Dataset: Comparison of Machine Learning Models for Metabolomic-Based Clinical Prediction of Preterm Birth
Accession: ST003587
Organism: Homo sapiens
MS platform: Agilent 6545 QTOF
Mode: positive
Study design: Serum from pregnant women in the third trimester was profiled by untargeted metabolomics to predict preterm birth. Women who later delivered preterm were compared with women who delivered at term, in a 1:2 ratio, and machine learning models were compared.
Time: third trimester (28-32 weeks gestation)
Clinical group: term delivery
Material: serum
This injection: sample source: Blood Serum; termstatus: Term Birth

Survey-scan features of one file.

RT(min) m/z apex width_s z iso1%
7.99 367.211 2.3e3 5 1 21
7.99 225.196 1.1e3 4 - -
7.99 402.247 8.6e2 4 - -
8.00 379.207 1.4e3 5 1 19
8.00 212.088 1.4e3 4 2 31
8.00 249.205 9.8e2 5 - -
8.00 172.170 5.4e3 4 1 10
8.00 194.151 8.8e2 4 - -
8.00 439.228 7.3e2 4 - -
8.01 258.242 8.4e2 4 - -
8.02 205.120 1.7e3 4 - -
8.02 739.479 7.3e2 12 - -
8.03 413.135 3.5e3 10 - -
8.03 249.145 3.0e3 10 1 16
8.03 294.203 9.7e2 3 - -
8.03 381.233 9.4e2 10 2 41
8.03 255.158 2.2e3 4 - -
8.04 277.140 5.3e3 4 1 13
8.04 251.161 1.2e3 8 - -
8.05 369.187 8.3e2 5 - -
8.05 489.171 1.0e3 9 - -
8.07 247.129 2.2e3 4 - -
8.08 225.148 1.3e3 4 - -
8.08 695.452 7.2e2 9 1 37
8.08 476.276 7.4e2 9 - -
8.09 209.153 2.1e3 4 - -
8.09 223.130 9.1e2 7 - -
8.09 289.140 5.2e3 3 1 12
8.09 332.182 1.5e3 4 - -
8.10 353.192 2.3e3 7 - -
8.10 403.254 1.2e3 2 - -
8.10 261.109 9.6e2 5 - -
8.10 160.956 8.5e2 85 - -
8.11 307.187 2.6e3 4 1 19
8.11 128.951 2.1e3 87 - -
8.11 461.270 8.7e2 9 - -
8.11 311.182 1.3e3 4 - -
8.12 199.169 9.5e2 4 - -
8.12 432.249 7.5e2 12 - -
8.13 178.123 1.6e3 4 - -
8.13 425.213 1.1e3 6 - -
8.14 101.950 1.5e3 120 - -
8.14 417.244 1.1e3 7 - -
8.14 267.120 8.5e2 7 - -
8.14 330.166 7.8e2 5 - -
8.15 347.218 1.0e3 5 - -
8.15 403.247 8.7e2 4 - -
8.15 156.578 7.4e2 4 - -
8.15 265.104 4.0e3 4 1 14
8.15 286.273 2.9e3 4 1 16
8.17 233.114 4.3e3 4 1 12
8.18 302.304 1.9e3 4 1 24
8.19 369.223 2.9e3 5 1 18
8.19 299.182 5.8e3 3 1 13
8.19 140.068 1.7e3 12 - -
8.19 373.218 1.1e3 5 - -
8.19 393.187 1.1e3 4 - -
8.19 337.161 7.4e2 5 - -
8.20 379.207 1.6e3 4 1 24
8.20 265.150 3.0e3 4 2 31
8.20 391.208 2.4e3 3 - -
8.20 285.065 9.2e2 4 - -
8.21 432.309 5.9e3 3 1 23
8.21 244.637 2.9e3 4 2 35
8.21 494.284 1.5e3 3 1 32
8.21 488.267 1.4e3 4 1 32
8.21 608.874 1.0e3 10 - -
8.21 330.244 8.0e2 3 - -
8.21 347.265 1.3e3 3 - -
8.21 219.135 8.1e2 12 - -
8.21 327.191 7.7e2 6 - -
8.22 630.386 1.2e3 10 1 28
8.22 439.192 8.0e2 4 - -
8.23 263.161 4.8e3 6 - -
8.23 608.372 1.6e3 10 - -
8.23 240.120 2.0e3 4 1 18
8.23 652.399 8.4e2 11 - -
8.24 255.098 1.3e3 4 - -
8.24 233.151 4.7e3 4 1 13
8.24 630.887 7.9e2 11 - -
8.25 586.359 1.9e3 11 - -
8.25 253.141 1.4e3 4 - -
8.25 248.162 1.1e3 4 - -
8.25 343.207 1.0e3 5 - -
8.25 396.239 9.2e2 12 - -
8.26 404.205 2.2e3 4 - -
8.26 564.346 2.2e3 11 2 57
8.26 275.123 8.7e2 5 - -
8.26 213.148 7.4e2 4 - -
8.27 387.179 3.1e3 4 1 20
8.27 425.134 2.1e3 4 1 22
8.27 304.237 1.2e3 4 - -
8.27 586.861 1.2e3 11 - -
8.27 176.143 7.6e2 4 - -
8.28 189.091 1.1e3 4 - -
8.29 405.187 3.1e3 4 1 20
8.29 207.135 2.3e3 5 - -
8.30 349.161 9.3e2 5 - -
8.30 291.205 8.3e2 4 - -
8.30 335.182 4.3e3 5 - -
8.30 542.333 2.4e3 10 2 55
8.30 142.976 1.3e3 118 - -
8.30 262.177 7.4e2 5 - -
8.31 285.205 1.7e3 4 1 21
8.31 520.822 1.5e3 10 2 43
8.31 303.215 1.4e3 4 - -
8.31 539.855 7.9e2 9 2 63
8.31 418.252 8.1e2 13 - -
8.31 561.868 8.0e2 12 - -
8.32 374.226 9.7e2 12 2 41
8.32 517.842 7.9e2 12 - -
8.34 520.320 2.7e3 11 - -
8.34 280.188 1.2e3 5 - -
8.34 126.075 1.0e3 4 - -
8.34 105.561 8.2e2 3 - -
8.35 198.185 5.5e3 4 1 11
8.35 498.307 2.5e3 11 1 20
8.35 476.796 1.2e3 11 2 37
8.35 495.829 7.3e2 10 - -
8.36 393.187 1.0e3 6 - -
8.36 307.114 7.9e2 4 - -
8.36 476.294 2.3e3 11 1 19
8.37 637.407 2.0e3 19 - -
8.37 498.809 1.3e3 11 - -
8.37 279.192 1.2e3 12 - -
8.37 254.120 2.9e3 4 1 17
8.37 235.130 1.0e3 4 - -
8.38 407.202 1.5e3 10 - -
8.39 369.226 2.8e3 3 1 19
8.39 311.145 2.4e3 6 1 21
8.39 204.090 2.3e3 4 - -
8.39 255.156 2.3e3 4 - -
8.39 251.162 1.5e3 5 - -
8.39 291.155 1.2e3 5 - -
8.39 681.435 1.2e3 17 - -
8.39 263.161 5.2e3 4 1 14
8.39 333.166 4.5e3 4 1 15
8.39 351.215 2.5e3 4 1 32
8.39 386.252 2.2e3 3 1 21
8.39 208.065 9.2e2 4 - -
8.39 594.388 7.9e2 11 - -
8.40 759.426 1.2e3 2 1 39
8.40 225.148 8.9e2 4 - -
8.40 265.150 1.9e3 4 2 30
8.40 488.267 8.4e2 4 1 30
8.40 454.782 8.2e2 11 2 41
8.40 235.632 7.7e2 4 2 47
8.41 414.299 4.3e3 3 1 25
8.41 593.385 3.0e3 13 - -
8.41 432.309 2.6e3 4 1 25
8.41 244.637 2.0e3 3 - -
8.41 275.161 1.7e3 17 1 23
8.41 347.181 8.2e2 13 - -
8.41 449.212 7.5e2 3 - -
8.41 114.502 1.1e3 4 - -
8.42 269.171 3.8e3 4 1 15
8.42 467.166 2.9e3 3 1 24
8.42 172.052 8.2e2 4 - -
8.42 324.037 7.2e2 4 - -
8.42 531.218 1.3e3 3 1 28
8.42 93.989 1.1e3 4 - -
8.43 549.359 4.4e3 11 1 21
8.43 307.047 2.2e3 4 1 22
8.43 137.522 1.7e3 4 - -
8.43 242.069 1.2e3 3 - -
8.43 121.028 1.1e3 4 - -
8.43 544.403 7.4e2 12 - -
8.44 299.182 3.8e3 4 1 17
8.44 360.177 8.8e2 4 - -
8.44 209.117 1.8e3 4 - -
8.45 454.281 1.8e3 10 - -
8.45 251.127 3.0e3 4 - -
8.45 174.560 1.3e3 3 - -
8.45 522.283 7.8e2 8 - -
8.46 379.207 1.3e3 5 1 28
8.47 349.161 1.1e3 4 - -
8.47 500.377 8.5e2 10 - -
8.47 96.960 1.1e3 85 - -
8.48 505.333 5.1e3 11 1 23
8.48 339.176 5.0e3 7 1 16
8.48 432.268 1.5e3 10 - -
8.48 313.176 8.1e2 6 - -
8.48 505.277 1.4e3 4 1 29
8.51 456.351 9.0e2 9 - -
8.52 332.315 1.6e3 4 - -
8.53 345.202 1.5e3 6 1 25
8.53 153.127 1.4e3 4 - -
8.53 193.120 9.4e2 4 - -
8.53 295.188 8.6e2 7 - -
8.53 317.171 8.0e2 7 - -
8.54 331.150 5.6e3 3 1 15
8.54 213.096 5.0e3 4 2 23
8.54 231.135 2.7e3 4 1 14
8.54 171.138 1.5e3 4 - -
8.54 425.184 1.2e3 4 - -
8.54 431.200 1.2e3 4 - -
8.54 326.194 8.2e2 4 - -
8.55 209.153 4.8e3 4 1 13
8.55 233.609 2.3e3 4 2 27
8.55 404.262 1.5e3 4 1 30
